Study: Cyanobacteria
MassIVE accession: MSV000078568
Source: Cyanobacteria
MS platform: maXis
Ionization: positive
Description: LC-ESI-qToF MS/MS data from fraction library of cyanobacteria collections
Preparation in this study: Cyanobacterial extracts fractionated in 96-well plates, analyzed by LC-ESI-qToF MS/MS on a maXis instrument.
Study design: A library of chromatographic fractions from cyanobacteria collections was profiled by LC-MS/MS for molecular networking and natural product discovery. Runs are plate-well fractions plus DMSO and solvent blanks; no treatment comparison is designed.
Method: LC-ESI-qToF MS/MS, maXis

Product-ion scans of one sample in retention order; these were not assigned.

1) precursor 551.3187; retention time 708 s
| peak_mz | relative abundance |
| :--- | :--- |
| 129.986 | 28 |
| 158.968 | 32 |
| 169.011 | 34 |
| 215.088 | 58 |
| 254.286 | 38 |
| 265.965 | 30 |
| 282.283 | 30 |
| 311.275 | 30 |
| 321.965 | 29 |
| 461.764 | 30 |
| 464.415 | 34 |
| 464.504 | 31 |
| 465.245 | 33 |
| 466.527 | 31 |
| 481.262 | 100 |
| 481.531 | 32 |
| 482.259 | 28 |
| 549.292 | 50 |

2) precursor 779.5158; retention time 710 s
| peak_mz | relative abundance |
| :--- | :--- |
| 158.965 | 41 |
| 226.953 | 100 |
| 333.949 | 26 |
| 362.928 | 40 |
| 366.250 | 29 |
| 421.208 | 27 |
| 497.304 | 38 |
| 498.307 | 42 |
| 508.931 | 27 |
| 519.237 | 29 |
| 524.319 | 38 |
| 529.307 | 29 |
| 543.261 | 28 |
| 617.502 | 28 |
| 711.370 | 36 |
| 713.159 | 27 |
| 776.788 | 29 |
| 777.551 | 29 |

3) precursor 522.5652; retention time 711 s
| peak_mz | relative abundance |
| :--- | :--- |
| 226.953 | 33 |
| 238.253 | 28 |
| 270.317 | 100 |
| 320.863 | 24 |
| 328.167 | 17 |
| 340.374 | 20 |
| 455.312 | 32 |
| 485.301 | 24 |
| 519.317 | 18 |
| 519.563 | 29 |
| 520.289 | 17 |
| 520.578 | 63 |

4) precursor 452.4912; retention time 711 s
| peak_mz | relative abundance |
| :--- | :--- |
| 123.114 | 58 |
| 135.068 | 63 |
| 156.071 | 62 |
| 184.892 | 50 |
| 210.998 | 53 |
| 227.257 | 54 |
| 242.291 | 58 |
| 254.285 | 53 |
| 302.364 | 50 |
| 315.155 | 66 |
| 359.224 | 62 |
| 382.286 | 61 |
| 382.994 | 95 |
| 383.095 | 58 |
| 393.224 | 62 |
| 413.258 | 100 |
| 449.293 | 49 |
| 450.272 | 45 |

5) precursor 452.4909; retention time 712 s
| peak_mz | relative abundance |
| :--- | :--- |
| 199.015 | 76 |
| 213.227 | 78 |
| 214.251 | 82 |
| 237.142 | 88 |
| 275.125 | 82 |
| 315.158 | 70 |
| 326.356 | 70 |
| 336.807 | 94 |
| 351.697 | 84 |
| 381.321 | 70 |
| 385.231 | 76 |
| 419.275 | 98 |
| 449.187 | 72 |
| 449.258 | 86 |
| 450.206 | 58 |
| 450.242 | 100 |
| 450.309 | 78 |

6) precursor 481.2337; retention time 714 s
| peak_mz | relative abundance |
| :--- | :--- |
| 124.109 | 51 |
| 158.960 | 71 |
| 203.179 | 59 |
| 228.276 | 67 |
| 231.251 | 51 |
| 232.124 | 71 |
| 261.158 | 76 |
| 276.152 | 77 |
| 280.314 | 63 |
| 283.184 | 58 |
| 331.168 | 51 |
| 345.913 | 54 |
| 349.189 | 73 |
| 351.200 | 59 |
| 441.296 | 100 |
| 442.303 | 88 |
| 464.491 | 50 |
| 478.798 | 50 |

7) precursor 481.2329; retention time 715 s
| peak_mz | relative abundance |
| :--- | :--- |
| 107.970 | 16 |
| 121.103 | 16 |
| 128.958 | 16 |
| 209.038 | 15 |
| 243.934 | 17 |
| 271.147 | 18 |
| 329.186 | 16 |
| 343.190 | 16 |
| 403.935 | 15 |
| 410.916 | 22 |
| 441.298 | 100 |
| 442.299 | 35 |
| 474.804 | 19 |
| 478.253 | 16 |
| 478.314 | 16 |
| 479.276 | 29 |
| 479.328 | 23 |
| 479.542 | 27 |

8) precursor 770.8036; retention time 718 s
| peak_mz | relative abundance |
| :--- | :--- |
| 158.964 | 44 |
| 226.951 | 100 |
| 265.956 | 11 |
| 289.176 | 11 |
| 300.973 | 11 |
| 362.926 | 24 |
| 379.189 | 11 |
| 430.910 | 26 |
| 498.901 | 60 |
| 507.275 | 11 |
| 519.372 | 14 |
| 542.393 | 11 |
| 566.888 | 45 |
| 635.893 | 26 |
| 702.879 | 13 |
| 707.551 | 11 |
| 767.728 | 11 |
| 768.531 | 14 |

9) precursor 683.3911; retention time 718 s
| peak_mz | relative abundance |
| :--- | :--- |
| 207.030 | 55 |
| 226.955 | 100 |
| 266.992 | 49 |
| 360.019 | 50 |
| 379.916 | 55 |
| 447.913 | 51 |
| 477.906 | 52 |
| 543.474 | 60 |
| 548.281 | 62 |
| 613.328 | 67 |
| 635.306 | 50 |
| 642.398 | 54 |
| 665.461 | 54 |
| 680.452 | 75 |
| 681.342 | 50 |
| 681.383 | 76 |
| 681.425 | 73 |
| 681.583 | 64 |

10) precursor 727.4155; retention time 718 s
| peak_mz | relative abundance |
| :--- | :--- |
| 112.013 | 11 |
| 158.961 | 18 |
| 226.953 | 15 |
| 243.934 | 10 |
| 253.883 | 11 |
| 331.183 | 10 |
| 352.896 | 10 |
| 369.027 | 10 |
| 420.873 | 12 |
| 430.298 | 12 |
| 457.864 | 10 |
| 499.261 | 10 |
| 658.360 | 11 |
| 681.478 | 13 |
| 685.433 | 100 |
| 686.436 | 40 |
| 687.432 | 13 |
| 725.493 | 10 |

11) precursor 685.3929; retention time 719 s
| peak_mz | relative abundance |
| :--- | :--- |
| 150.123 | 4 |
| 158.964 | 8 |
| 170.096 | 5 |
| 200.954 | 4 |
| 214.160 | 5 |
| 226.953 | 7 |
| 227.960 | 5 |
| 265.958 | 4 |
| 360.022 | 4 |
| 362.922 | 6 |
| 369.092 | 4 |
| 385.141 | 4 |
| 566.885 | 5 |
| 621.410 | 4 |
| 653.751 | 4 |
| 683.433 | 100 |
| 683.584 | 6 |
| 683.758 | 4 |

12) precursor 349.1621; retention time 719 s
| peak_mz | relative abundance |
| :--- | :--- |
| 141.126 | 47 |
| 144.943 | 51 |
| 168.025 | 37 |
| 170.796 | 38 |
| 211.231 | 54 |
| 216.915 | 37 |
| 218.177 | 40 |
| 237.034 | 41 |
| 251.142 | 44 |
| 265.953 | 37 |
| 308.294 | 41 |
| 347.131 | 100 |
| 347.168 | 84 |

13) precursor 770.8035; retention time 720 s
| peak_mz | relative abundance |
| :--- | :--- |
| 71.061 | 11 |
| 86.120 | 10 |
| 108.079 | 16 |
| 207.835 | 9 |
| 226.951 | 100 |
| 320.865 | 11 |
| 362.925 | 51 |
| 430.910 | 21 |
| 446.300 | 10 |
| 498.901 | 26 |
| 499.901 | 21 |
| 522.624 | 10 |
| 537.909 | 14 |
| 566.884 | 21 |
| 634.872 | 50 |
| 635.879 | 14 |
| 727.503 | 11 |
| 768.649 | 13 |

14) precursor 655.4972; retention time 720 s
| peak_mz | relative abundance |
| :--- | :--- |
| 122.096 | 39 |
| 132.987 | 14 |
| 158.967 | 32 |
| 226.948 | 21 |
| 283.271 | 18 |
| 298.912 | 14 |
| 302.989 | 13 |
| 345.017 | 14 |
| 373.283 | 100 |
| 374.281 | 14 |
| 386.067 | 15 |
| 469.920 | 15 |
| 520.574 | 14 |
| 620.907 | 15 |
| 648.952 | 15 |
| 653.390 | 19 |
| 653.427 | 26 |
| 653.889 | 18 |

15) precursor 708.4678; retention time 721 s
| peak_mz | relative abundance |
| :--- | :--- |
| 383.138 | 12 |
| 439.201 | 30 |
| 440.202 | 13 |
| 495.265 | 100 |
| 496.266 | 42 |
| 497.270 | 10 |
| 551.326 | 71 |
| 552.332 | 21 |
| 553.322 | 9 |
| 607.389 | 26 |
| 608.388 | 10 |
| 608.439 | 7 |
| 663.451 | 96 |
| 664.457 | 43 |
| 665.456 | 6 |
| 704.787 | 7 |
| 705.119 | 6 |
| 705.429 | 10 |

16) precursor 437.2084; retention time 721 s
| peak_mz | relative abundance |
| :--- | :--- |
| 111.115 | 46 |
| 184.886 | 56 |
| 202.896 | 49 |
| 203.176 | 62 |
| 228.130 | 59 |
| 235.135 | 68 |
| 265.964 | 51 |
| 286.307 | 56 |
| 299.335 | 49 |
| 320.869 | 57 |
| 331.248 | 54 |
| 377.234 | 50 |
| 384.192 | 60 |
| 394.963 | 48 |
| 434.206 | 65 |
| 434.285 | 67 |
| 435.222 | 100 |
| 435.362 | 71 |

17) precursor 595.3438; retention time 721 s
| peak_mz | relative abundance |
| :--- | :--- |
| 226.951 | 100 |
| 243.120 | 41 |
| 254.292 | 44 |
| 294.934 | 47 |
| 327.207 | 45 |
| 345.317 | 46 |
| 362.923 | 50 |
| 378.805 | 47 |
| 430.904 | 60 |
| 478.297 | 50 |
| 492.548 | 41 |
| 525.289 | 92 |
| 526.298 | 68 |
| 547.260 | 45 |
| 566.908 | 45 |
| 593.210 | 45 |
| 593.367 | 57 |
| 593.428 | 57 |

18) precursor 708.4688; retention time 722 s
| peak_mz | relative abundance |
| :--- | :--- |
| 362.917 | 2 |
| 363.169 | 2 |
| 383.141 | 4 |
| 439.204 | 27 |
| 440.207 | 8 |
| 495.266 | 100 |
| 496.266 | 35 |
| 497.269 | 8 |
| 520.588 | 2 |
| 551.328 | 55 |
| 552.330 | 20 |
| 553.341 | 3 |
| 607.389 | 21 |
| 608.394 | 8 |
| 609.401 | 2 |
| 663.451 | 65 |
| 664.457 | 38 |
| 665.461 | 8 |

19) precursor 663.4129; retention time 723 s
| peak_mz | relative abundance |
| :--- | :--- |
| 226.951 | 37 |
| 240.268 | 9 |
| 362.922 | 10 |
| 363.172 | 9 |
| 383.138 | 21 |
| 384.142 | 10 |
| 430.918 | 10 |
| 439.203 | 70 |
| 440.209 | 39 |
| 495.265 | 100 |
| 496.268 | 29 |
| 497.264 | 23 |
| 551.326 | 27 |
| 552.334 | 10 |
| 595.377 | 9 |
| 607.392 | 60 |
| 608.399 | 15 |
| 661.465 | 11 |

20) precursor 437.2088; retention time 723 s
| peak_mz | relative abundance |
| :--- | :--- |
| 231.172 | 80 |
| 261.181 | 100 |
| 270.885 | 90 |
| 300.985 | 92 |
| 319.951 | 75 |
| 320.869 | 71 |
| 369.092 | 82 |
| 371.159 | 80 |
| 406.347 | 94 |
| 434.283 | 71 |
| 435.219 | 69 |
| 435.258 | 75 |

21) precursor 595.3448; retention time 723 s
| peak_mz | relative abundance |
| :--- | :--- |
| 111.117 | 29 |
| 189.087 | 30 |
| 226.949 | 94 |
| 268.294 | 45 |
| 284.293 | 31 |
| 294.968 | 34 |
| 297.266 | 32 |
| 314.341 | 29 |
| 401.946 | 31 |
| 436.525 | 26 |
| 481.270 | 29 |
| 488.936 | 26 |
| 510.340 | 32 |
| 525.289 | 100 |
| 529.319 | 27 |
| 551.594 | 26 |
| 578.620 | 40 |
| 593.363 | 43 |

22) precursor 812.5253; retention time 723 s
| peak_mz | relative abundance |
| :--- | :--- |
| 52.053 | 2 |
| 132.091 | 2 |
| 135.104 | 3 |
| 136.110 | 2 |
| 148.115 | 2 |
| 150.127 | 100 |
| 151.130 | 14 |
| 165.087 | 2 |
| 226.951 | 4 |
| 233.043 | 2 |
| 265.967 | 3 |
| 336.990 | 2 |
| 430.921 | 2 |
| 469.917 | 2 |
| 537.919 | 3 |
| 605.902 | 2 |
| 809.522 | 3 |
| 810.564 | 2 |

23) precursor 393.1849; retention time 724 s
| peak_mz | relative abundance |
| :--- | :--- |
| 129.986 | 28 |
| 158.961 | 78 |
| 197.976 | 26 |
| 224.122 | 42 |
| 226.950 | 100 |
| 276.972 | 26 |
| 335.167 | 35 |
| 354.984 | 38 |
| 362.185 | 35 |
| 390.185 | 24 |
| 390.266 | 43 |
| 391.189 | 42 |

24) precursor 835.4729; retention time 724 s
| peak_mz | relative abundance |
| :--- | :--- |
| 158.963 | 4 |
| 169.115 | 3 |
| 173.078 | 100 |
| 174.077 | 11 |
| 175.122 | 7 |
| 226.949 | 37 |
| 227.948 | 6 |
| 263.146 | 4 |
| 289.179 | 4 |
| 298.306 | 3 |
| 362.924 | 8 |
| 430.912 | 15 |
| 562.916 | 3 |
| 566.886 | 20 |
| 634.872 | 6 |
| 702.866 | 5 |
| 771.472 | 9 |
| 831.673 | 4 |

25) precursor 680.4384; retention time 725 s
| peak_mz | relative abundance |
| :--- | :--- |
| 226.954 | 5 |
| 383.129 | 3 |
| 384.162 | 3 |
| 399.295 | 10 |
| 400.305 | 4 |
| 439.204 | 28 |
| 440.210 | 5 |
| 495.266 | 100 |
| 496.270 | 16 |
| 551.325 | 26 |
| 552.332 | 13 |
| 607.394 | 10 |
| 608.401 | 3 |
| 663.453 | 93 |
| 664.457 | 39 |
| 665.459 | 12 |
| 677.461 | 5 |
| 678.469 | 4 |

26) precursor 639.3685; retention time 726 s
| peak_mz | relative abundance |
| :--- | :--- |
| 123.101 | 25 |
| 130.991 | 24 |
| 218.084 | 29 |
| 226.956 | 100 |
| 228.960 | 24 |
| 235.258 | 32 |
| 243.124 | 25 |
| 249.983 | 31 |
| 294.938 | 25 |
| 312.312 | 33 |
| 313.330 | 26 |
| 362.925 | 30 |
| 363.915 | 25 |
| 430.902 | 25 |
| 432.908 | 26 |
| 507.571 | 26 |
| 508.527 | 25 |
| 569.315 | 34 |

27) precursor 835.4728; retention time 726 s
| peak_mz | relative abundance |
| :--- | :--- |
| 158.962 | 5 |
| 173.078 | 100 |
| 174.082 | 6 |
| 174.128 | 4 |
| 175.088 | 4 |
| 176.136 | 6 |
| 226.953 | 34 |
| 265.966 | 5 |
| 362.926 | 8 |
| 430.910 | 8 |
| 498.897 | 5 |
| 566.891 | 14 |
| 634.880 | 5 |
| 685.431 | 4 |
| 702.860 | 5 |
| 771.501 | 5 |
| 832.539 | 3 |
| 833.490 | 5 |

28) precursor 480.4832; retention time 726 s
| peak_mz | relative abundance |
| :--- | :--- |
| 107.962 | 23 |
| 127.150 | 33 |
| 144.137 | 27 |
| 156.172 | 27 |
| 202.899 | 24 |
| 209.042 | 34 |
| 242.285 | 28 |
| 256.262 | 100 |
| 271.312 | 25 |
| 284.299 | 32 |
| 311.216 | 23 |
| 329.180 | 40 |
| 346.110 | 27 |
| 396.147 | 30 |
| 430.894 | 30 |
| 443.300 | 29 |
| 477.211 | 28 |
| 478.172 | 27 |

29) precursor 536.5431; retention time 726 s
| peak_mz | relative abundance |
| :--- | :--- |
| 200.953 | 30 |
| 210.114 | 38 |
| 226.953 | 34 |
| 265.961 | 100 |
| 273.164 | 33 |
| 283.315 | 50 |
| 284.297 | 97 |
| 285.291 | 33 |
| 349.152 | 32 |
| 354.378 | 32 |
| 401.936 | 33 |
| 426.226 | 39 |
| 471.351 | 34 |
| 481.245 | 32 |
| 489.831 | 41 |
| 518.312 | 42 |
| 533.547 | 43 |
| 534.594 | 38 |

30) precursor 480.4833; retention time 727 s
| peak_mz | relative abundance |
| :--- | :--- |
| 155.070 | 36 |
| 158.150 | 37 |
| 201.007 | 32 |
| 209.051 | 44 |
| 228.229 | 57 |
| 256.262 | 100 |
| 340.373 | 30 |
| 341.983 | 33 |
| 352.907 | 30 |
| 365.816 | 34 |
| 410.963 | 30 |
| 411.144 | 34 |
| 414.265 | 32 |
| 416.862 | 37 |
| 441.297 | 56 |
| 472.753 | 48 |
| 477.282 | 33 |
| 477.486 | 30 |

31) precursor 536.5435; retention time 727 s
| peak_mz | relative abundance |
| :--- | :--- |
| 125.103 | 47 |
| 254.282 | 51 |
| 256.262 | 51 |
| 257.126 | 45 |
| 265.964 | 100 |
| 284.294 | 49 |
| 316.813 | 50 |
| 318.791 | 52 |
| 322.302 | 55 |
| 326.334 | 44 |
| 333.964 | 50 |
| 334.921 | 46 |
| 336.929 | 45 |
| 401.178 | 54 |
| 443.363 | 55 |
| 458.986 | 47 |
| 517.379 | 48 |
| 520.537 | 57 |

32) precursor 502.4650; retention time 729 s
| peak_mz | relative abundance |
| :--- | :--- |
| 120.986 | 12 |
| 129.987 | 16 |
| 158.962 | 21 |
| 175.010 | 14 |
| 226.952 | 100 |
| 265.964 | 12 |
| 281.202 | 19 |
| 294.928 | 14 |
| 310.918 | 13 |
| 320.864 | 22 |
| 364.926 | 12 |
| 388.854 | 13 |
| 437.237 | 29 |
| 458.943 | 13 |
| 468.806 | 13 |
| 500.361 | 13 |
| 500.516 | 43 |
| 500.797 | 13 |

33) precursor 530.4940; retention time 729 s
| peak_mz | relative abundance |
| :--- | :--- |
| 133.987 | 28 |
| 135.007 | 24 |
| 137.082 | 26 |
| 158.964 | 44 |
| 226.953 | 100 |
| 227.953 | 24 |
| 286.109 | 29 |
| 307.318 | 31 |
| 362.111 | 24 |
| 362.910 | 28 |
| 375.205 | 25 |
| 393.206 | 34 |
| 458.952 | 24 |
| 461.291 | 31 |
| 488.515 | 26 |
| 527.285 | 36 |
| 528.310 | 34 |
| 528.555 | 46 |

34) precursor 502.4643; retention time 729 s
| peak_mz | relative abundance |
| :--- | :--- |
| 128.152 | 19 |
| 158.964 | 20 |
| 216.933 | 20 |
| 226.952 | 91 |
| 227.953 | 44 |
| 265.966 | 20 |
| 282.237 | 18 |
| 320.874 | 20 |
| 364.933 | 20 |
| 388.855 | 21 |
| 411.270 | 17 |
| 431.203 | 18 |
| 437.234 | 100 |
| 437.766 | 17 |
| 456.839 | 20 |
| 457.271 | 38 |
| 458.953 | 19 |
| 500.520 | 52 |

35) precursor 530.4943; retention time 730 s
| peak_mz | relative abundance |
| :--- | :--- |
| 120.987 | 19 |
| 158.963 | 49 |
| 184.987 | 20 |
| 223.977 | 26 |
| 226.949 | 100 |
| 256.956 | 19 |
| 257.100 | 24 |
| 257.927 | 19 |
| 313.326 | 19 |
| 347.173 | 20 |
| 362.926 | 42 |
| 435.279 | 21 |
| 451.796 | 19 |
| 482.520 | 27 |
| 487.978 | 19 |
| 498.901 | 20 |
| 527.289 | 22 |
| 528.550 | 23 |

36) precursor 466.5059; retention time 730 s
| peak_mz | relative abundance |
| :--- | :--- |
| 125.060 | 24 |
| 129.984 | 29 |
| 158.964 | 46 |
| 167.144 | 22 |
| 226.950 | 28 |
| 240.274 | 28 |
| 243.127 | 22 |
| 243.285 | 27 |
| 265.959 | 100 |
| 270.274 | 22 |
| 294.934 | 47 |
| 380.147 | 25 |
| 423.080 | 28 |
| 427.282 | 22 |
| 463.275 | 81 |
| 463.784 | 49 |
| 464.283 | 52 |
| 464.775 | 24 |

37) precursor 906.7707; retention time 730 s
| peak_mz | relative abundance |
| :--- | :--- |
| 158.965 | 12 |
| 226.953 | 100 |
| 265.966 | 20 |
| 362.927 | 15 |
| 430.910 | 8 |
| 494.573 | 9 |
| 498.900 | 21 |
| 515.243 | 9 |
| 554.239 | 7 |
| 566.892 | 12 |
| 568.232 | 7 |
| 575.263 | 15 |
| 576.275 | 8 |
| 634.872 | 16 |
| 702.860 | 24 |
| 770.852 | 9 |
| 903.559 | 32 |
| 904.583 | 14 |

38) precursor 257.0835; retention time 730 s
| peak_mz | relative abundance |
| :--- | :--- |
| 116.072 | 83 |
| 120.988 | 81 |
| 189.028 | 68 |
| 213.140 | 70 |
| 214.137 | 75 |
| 215.061 | 100 |
| 224.212 | 98 |
| 231.146 | 96 |
| 240.271 | 70 |
| 255.179 | 83 |

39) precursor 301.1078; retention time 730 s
| peak_mz | relative abundance |
| :--- | :--- |
| 165.008 | 80 |
| 185.035 | 80 |
| 232.974 | 86 |
| 255.058 | 100 |
| 283.177 | 88 |
| 298.340 | 70 |
| 299.117 | 76 |
| 299.182 | 50 |
| 299.211 | 76 |

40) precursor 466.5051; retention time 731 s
| peak_mz | relative abundance |
| :--- | :--- |
| 127.042 | 24 |
| 129.989 | 44 |
| 139.081 | 37 |
| 220.157 | 27 |
| 226.953 | 81 |
| 227.961 | 30 |
| 242.289 | 27 |
| 254.143 | 25 |
| 265.959 | 71 |
| 271.325 | 38 |
| 299.921 | 24 |
| 379.150 | 27 |
| 383.218 | 26 |
| 463.265 | 29 |
| 463.298 | 57 |
| 463.774 | 100 |
| 464.301 | 45 |
| 464.776 | 25 |

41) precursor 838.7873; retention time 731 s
| peak_mz | relative abundance |
| :--- | :--- |
| 90.976 | 9 |
| 158.971 | 10 |
| 173.078 | 17 |
| 226.951 | 100 |
| 227.957 | 12 |
| 293.200 | 10 |
| 294.939 | 14 |
| 362.924 | 54 |
| 421.223 | 12 |
| 430.916 | 59 |
| 430.979 | 10 |
| 432.921 | 10 |
| 498.899 | 28 |
| 566.888 | 29 |
| 634.878 | 17 |
| 702.857 | 35 |
| 771.489 | 12 |
| 775.439 | 11 |

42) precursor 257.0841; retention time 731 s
| peak_mz | relative abundance |
| :--- | :--- |
| 120.085 | 81 |
| 133.094 | 64 |
| 189.087 | 100 |
| 190.898 | 73 |
| 211.035 | 73 |
| 239.153 | 73 |
| 255.128 | 71 |
| 255.220 | 69 |

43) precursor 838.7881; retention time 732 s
| peak_mz | relative abundance |
| :--- | :--- |
| 158.962 | 37 |
| 159.963 | 8 |
| 176.146 | 8 |
| 226.951 | 100 |
| 227.960 | 13 |
| 265.961 | 10 |
| 294.938 | 10 |
| 362.928 | 17 |
| 430.913 | 17 |
| 431.917 | 9 |
| 498.897 | 12 |
| 566.891 | 36 |
| 567.904 | 15 |
| 634.878 | 24 |
| 684.989 | 8 |
| 702.858 | 24 |
| 703.869 | 10 |
| 772.480 | 9 |

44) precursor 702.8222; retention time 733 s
| peak_mz | relative abundance |
| :--- | :--- |
| 158.964 | 48 |
| 226.952 | 100 |
| 265.965 | 14 |
| 294.940 | 13 |
| 354.895 | 10 |
| 362.929 | 24 |
| 401.936 | 15 |
| 430.915 | 84 |
| 431.913 | 14 |
| 439.200 | 10 |
| 474.671 | 12 |
| 498.902 | 30 |
| 499.900 | 12 |
| 566.887 | 23 |
| 635.428 | 11 |
| 637.418 | 11 |
| 698.982 | 12 |
| 699.471 | 14 |

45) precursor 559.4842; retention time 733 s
| peak_mz | relative abundance |
| :--- | :--- |
| 187.030 | 45 |
| 215.123 | 45 |
| 226.968 | 46 |
| 243.096 | 45 |
| 282.304 | 44 |
| 283.322 | 69 |
| 309.331 | 48 |
| 354.891 | 43 |
| 357.216 | 48 |
| 393.312 | 43 |
| 515.341 | 58 |
| 516.331 | 48 |
| 529.318 | 50 |
| 556.834 | 50 |
| 557.098 | 100 |
| 557.327 | 80 |
| 557.371 | 43 |
| 557.473 | 62 |

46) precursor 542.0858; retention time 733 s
| peak_mz | relative abundance |
| :--- | :--- |
| 151.040 | 18 |
| 214.085 | 21 |
| 227.205 | 19 |
| 232.133 | 21 |
| 266.973 | 18 |
| 283.280 | 22 |
| 301.064 | 33 |
| 404.925 | 21 |
| 439.241 | 18 |
| 454.181 | 22 |
| 458.947 | 27 |
| 459.003 | 18 |
| 480.508 | 19 |
| 489.210 | 19 |
| 502.495 | 100 |
| 503.498 | 42 |
| 507.118 | 21 |
| 507.796 | 19 |

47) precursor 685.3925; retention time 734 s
| peak_mz | relative abundance |
| :--- | :--- |
| 132.994 | 6 |
| 158.969 | 5 |
| 221.079 | 5 |
| 226.951 | 7 |
| 227.950 | 5 |
| 243.114 | 4 |
| 401.336 | 5 |
| 430.908 | 4 |
| 498.892 | 7 |
| 557.270 | 4 |
| 583.903 | 4 |
| 614.346 | 8 |
| 616.537 | 4 |
| 620.546 | 5 |
| 681.665 | 6 |
| 682.573 | 8 |
| 683.434 | 100 |
| 683.544 | 5 |

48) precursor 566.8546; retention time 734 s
| peak_mz | relative abundance |
| :--- | :--- |
| 156.991 | 6 |
| 158.964 | 33 |
| 161.021 | 7 |
| 215.099 | 7 |
| 226.951 | 100 |
| 260.150 | 6 |
| 284.296 | 6 |
| 294.940 | 9 |
| 362.926 | 44 |
| 430.916 | 16 |
| 431.926 | 7 |
| 464.515 | 8 |
| 529.317 | 7 |
| 529.828 | 9 |
| 563.351 | 6 |
| 564.615 | 9 |
| 565.301 | 12 |
| 565.352 | 16 |

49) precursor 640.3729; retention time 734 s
| peak_mz | relative abundance |
| :--- | :--- |
| 131.166 | 51 |
| 158.972 | 50 |
| 226.950 | 100 |
| 300.961 | 54 |
| 313.308 | 58 |
| 362.953 | 56 |
| 478.237 | 53 |
| 498.915 | 54 |
| 504.920 | 53 |
| 508.935 | 98 |
| 553.281 | 48 |
| 569.314 | 96 |
| 609.889 | 55 |
| 636.913 | 64 |
| 637.576 | 55 |
| 637.872 | 57 |
| 638.601 | 69 |
| 638.808 | 50 |

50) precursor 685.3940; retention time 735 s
| peak_mz | relative abundance |
| :--- | :--- |
| 120.987 | 7 |
| 153.100 | 5 |
| 158.963 | 12 |
| 226.951 | 11 |
| 242.931 | 7 |
| 297.269 | 6 |
| 320.855 | 6 |
| 347.187 | 6 |
| 362.921 | 10 |
| 392.956 | 6 |
| 399.299 | 6 |
| 447.899 | 8 |
| 521.159 | 7 |
| 621.422 | 6 |
| 681.298 | 6 |
| 682.447 | 6 |
| 682.946 | 6 |
| 683.431 | 100 |

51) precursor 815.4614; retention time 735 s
| peak_mz | relative abundance |
| :--- | :--- |
| 150.123 | 27 |
| 197.985 | 27 |
| 226.953 | 100 |
| 267.096 | 28 |
| 343.234 | 28 |
| 379.911 | 40 |
| 404.920 | 30 |
| 430.907 | 66 |
| 466.552 | 34 |
| 469.921 | 50 |
| 494.582 | 30 |
| 544.926 | 28 |
| 592.837 | 34 |
| 608.877 | 29 |
| 721.481 | 30 |
| 753.473 | 30 |
| 813.485 | 40 |
| 813.636 | 47 |

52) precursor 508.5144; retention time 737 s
| peak_mz | relative abundance |
| :--- | :--- |
| 129.986 | 16 |
| 256.262 | 100 |
| 257.272 | 26 |
| 284.293 | 82 |
| 285.296 | 21 |
| 318.007 | 16 |
| 326.336 | 24 |
| 340.353 | 27 |
| 437.238 | 38 |
| 438.243 | 25 |
| 438.373 | 17 |
| 439.147 | 19 |
| 440.062 | 19 |
| 441.290 | 37 |
| 466.500 | 22 |
| 471.112 | 21 |
| 505.240 | 20 |
| 506.549 | 30 |

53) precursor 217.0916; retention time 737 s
| peak_mz | relative abundance |
| :--- | :--- |
| 133.078 | 23 |
| 144.922 | 25 |
| 198.044 | 23 |
| 215.085 | 64 |
| 215.125 | 100 |

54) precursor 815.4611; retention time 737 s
| peak_mz | relative abundance |
| :--- | :--- |
| 150.127 | 88 |
| 151.137 | 68 |
| 152.139 | 63 |
| 158.965 | 82 |
| 226.949 | 100 |
| 264.122 | 87 |
| 267.831 | 85 |
| 270.981 | 76 |
| 342.052 | 71 |
| 362.914 | 96 |
| 430.928 | 69 |
| 499.901 | 72 |
| 522.601 | 81 |
| 526.301 | 84 |
| 536.582 | 69 |
| 603.422 | 72 |
| 812.643 | 76 |
| 812.779 | 84 |

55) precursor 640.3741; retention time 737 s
| peak_mz | relative abundance |
| :--- | :--- |
| 130.163 | 47 |
| 134.120 | 55 |
| 158.961 | 65 |
| 165.012 | 54 |
| 229.951 | 46 |
| 265.962 | 100 |
| 268.281 | 57 |
| 282.317 | 89 |
| 287.959 | 45 |
| 362.935 | 85 |
| 432.917 | 47 |
| 454.027 | 52 |
| 456.396 | 50 |
| 569.311 | 88 |
| 592.270 | 51 |
| 606.393 | 58 |
| 637.366 | 50 |
| 638.611 | 46 |

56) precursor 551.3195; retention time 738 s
| peak_mz | relative abundance |
| :--- | :--- |
| 120.987 | 8 |
| 157.008 | 9 |
| 226.960 | 10 |
| 254.283 | 16 |
| 270.296 | 8 |
| 282.314 | 10 |
| 325.204 | 8 |
| 329.247 | 10 |
| 378.367 | 8 |
| 409.461 | 9 |
| 450.492 | 9 |
| 464.519 | 12 |
| 481.264 | 29 |
| 482.259 | 9 |
| 504.471 | 8 |
| 508.542 | 100 |
| 509.547 | 34 |
| 510.545 | 9 |

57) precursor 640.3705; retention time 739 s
| peak_mz | relative abundance |
| :--- | :--- |
| 122.097 | 32 |
| 136.111 | 42 |
| 158.962 | 57 |
| 199.093 | 32 |
| 226.954 | 100 |
| 282.313 | 34 |
| 304.973 | 30 |
| 311.291 | 34 |
| 329.243 | 36 |
| 373.974 | 33 |
| 401.947 | 45 |
| 404.979 | 30 |
| 493.222 | 32 |
| 498.913 | 29 |
| 534.343 | 29 |
| 569.311 | 53 |
| 570.315 | 47 |
| 573.827 | 32 |

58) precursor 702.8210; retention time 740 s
| peak_mz | relative abundance |
| :--- | :--- |
| 158.965 | 39 |
| 226.950 | 100 |
| 311.292 | 7 |
| 340.919 | 7 |
| 362.922 | 28 |
| 430.911 | 67 |
| 498.899 | 24 |
| 566.883 | 19 |
| 567.884 | 7 |
| 568.901 | 7 |
| 600.878 | 7 |
| 619.865 | 7 |
| 625.895 | 6 |
| 636.426 | 7 |
| 671.392 | 8 |
| 698.984 | 7 |
| 699.454 | 10 |
| 700.575 | 9 |

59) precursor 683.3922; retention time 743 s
| peak_mz | relative abundance |
| :--- | :--- |
| 156.989 | 50 |
| 174.079 | 56 |
| 184.099 | 47 |
| 185.138 | 53 |
| 218.925 | 51 |
| 294.941 | 57 |
| 382.922 | 48 |
| 387.303 | 68 |
| 398.237 | 49 |
| 399.294 | 60 |
| 400.320 | 50 |
| 480.895 | 48 |
| 523.598 | 50 |
| 548.985 | 51 |
| 613.338 | 96 |
| 614.345 | 70 |
| 615.356 | 49 |
| 681.408 | 100 |

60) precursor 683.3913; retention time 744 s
| peak_mz | relative abundance |
| :--- | :--- |
| 208.953 | 65 |
| 209.048 | 48 |
| 226.952 | 100 |
| 243.112 | 56 |
| 245.105 | 49 |
| 273.177 | 60 |
| 362.924 | 48 |
| 383.149 | 53 |
| 387.295 | 86 |
| 416.260 | 48 |
| 440.213 | 60 |
| 494.573 | 51 |
| 613.333 | 68 |
| 661.459 | 49 |
| 663.410 | 50 |
| 663.503 | 57 |
| 681.407 | 47 |
| 681.503 | 61 |

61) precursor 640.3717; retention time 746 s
| peak_mz | relative abundance |
| :--- | :--- |
| 108.082 | 33 |
| 226.950 | 80 |
| 228.882 | 33 |
| 242.925 | 52 |
| 283.274 | 31 |
| 284.263 | 35 |
| 311.291 | 31 |
| 352.383 | 34 |
| 362.250 | 31 |
| 362.940 | 33 |
| 428.344 | 33 |
| 506.746 | 37 |
| 569.318 | 100 |
| 570.321 | 56 |
| 591.289 | 44 |
| 599.402 | 37 |
| 638.414 | 50 |
| 638.610 | 37 |

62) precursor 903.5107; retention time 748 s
| peak_mz | relative abundance |
| :--- | :--- |
| 158.965 | 17 |
| 226.953 | 100 |
| 227.953 | 10 |
| 256.963 | 10 |
| 265.966 | 22 |
| 294.936 | 14 |
| 362.927 | 32 |
| 401.939 | 10 |
| 430.912 | 19 |
| 461.043 | 10 |
| 503.312 | 11 |
| 539.386 | 10 |
| 566.890 | 16 |
| 634.877 | 43 |
| 702.860 | 20 |
| 703.854 | 12 |
| 770.846 | 20 |
| 883.822 | 11 |

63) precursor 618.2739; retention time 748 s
| peak_mz | relative abundance |
| :--- | :--- |
| 287.101 | 8 |
| 299.027 | 9 |
| 315.056 | 100 |
| 316.061 | 12 |
| 317.058 | 54 |
| 318.058 | 9 |
| 333.068 | 95 |
| 334.073 | 10 |
| 335.067 | 45 |
| 521.224 | 58 |
| 522.229 | 23 |
| 523.225 | 39 |
| 524.232 | 9 |
| 577.288 | 67 |
| 578.292 | 21 |
| 579.283 | 34 |
| 580.286 | 9 |
| 615.341 | 9 |

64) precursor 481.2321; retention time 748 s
| peak_mz | relative abundance |
| :--- | :--- |
| 209.040 | 72 |
| 226.953 | 40 |
| 265.967 | 31 |
| 275.944 | 47 |
| 345.167 | 31 |
| 367.177 | 36 |
| 377.406 | 31 |
| 417.968 | 29 |
| 438.375 | 27 |
| 441.297 | 100 |
| 442.295 | 32 |
| 446.289 | 34 |
| 478.292 | 34 |
| 478.529 | 27 |
| 478.743 | 28 |
| 479.249 | 90 |
| 479.336 | 27 |
| 479.471 | 28 |

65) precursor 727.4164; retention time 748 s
| peak_mz | relative abundance |
| :--- | :--- |
| 158.964 | 39 |
| 226.952 | 96 |
| 265.961 | 27 |
| 337.241 | 21 |
| 389.851 | 20 |
| 392.930 | 19 |
| 420.887 | 27 |
| 430.911 | 28 |
| 446.228 | 23 |
| 453.884 | 21 |
| 464.203 | 21 |
| 484.955 | 20 |
| 591.604 | 20 |
| 594.930 | 19 |
| 657.370 | 20 |
| 685.437 | 100 |
| 686.442 | 33 |
| 725.435 | 24 |

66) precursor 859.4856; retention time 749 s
| peak_mz | relative abundance |
| :--- | :--- |
| 226.951 | 100 |
| 243.939 | 8 |
| 265.954 | 8 |
| 271.050 | 9 |
| 301.005 | 13 |
| 321.866 | 8 |
| 343.081 | 12 |
| 362.914 | 9 |
| 401.945 | 10 |
| 430.914 | 11 |
| 469.923 | 10 |
| 632.432 | 8 |
| 657.907 | 9 |
| 695.525 | 9 |
| 719.832 | 9 |
| 770.878 | 9 |
| 787.665 | 10 |
| 857.537 | 10 |

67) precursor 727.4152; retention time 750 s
| peak_mz | relative abundance |
| :--- | :--- |
| 158.965 | 25 |
| 209.040 | 12 |
| 226.954 | 36 |
| 243.177 | 13 |
| 243.940 | 21 |
| 287.157 | 12 |
| 294.935 | 13 |
| 325.070 | 14 |
| 446.245 | 13 |
| 458.279 | 12 |
| 524.825 | 12 |
| 592.825 | 23 |
| 657.380 | 17 |
| 685.436 | 100 |
| 686.437 | 61 |
| 687.450 | 15 |
| 702.886 | 13 |
| 711.587 | 12 |

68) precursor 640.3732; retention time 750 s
| peak_mz | relative abundance |
| :--- | :--- |
| 133.122 | 46 |
| 197.972 | 39 |
| 226.951 | 87 |
| 242.929 | 36 |
| 265.955 | 70 |
| 282.324 | 37 |
| 289.929 | 40 |
| 312.327 | 45 |
| 315.207 | 41 |
| 336.931 | 48 |
| 365.950 | 40 |
| 401.951 | 43 |
| 432.921 | 38 |
| 553.288 | 78 |
| 569.315 | 100 |
| 570.318 | 68 |
| 571.310 | 39 |
| 637.408 | 36 |

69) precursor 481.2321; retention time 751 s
| peak_mz | relative abundance |
| :--- | :--- |
| 129.987 | 6 |
| 197.956 | 5 |
| 226.938 | 6 |
| 240.244 | 6 |
| 243.926 | 6 |
| 244.981 | 5 |
| 284.276 | 7 |
| 306.957 | 5 |
| 329.365 | 5 |
| 393.177 | 7 |
| 441.270 | 18 |
| 442.274 | 13 |
| 453.178 | 6 |
| 478.203 | 8 |
| 478.247 | 7 |
| 479.217 | 7 |
| 479.296 | 6 |
| 481.234 | 100 |
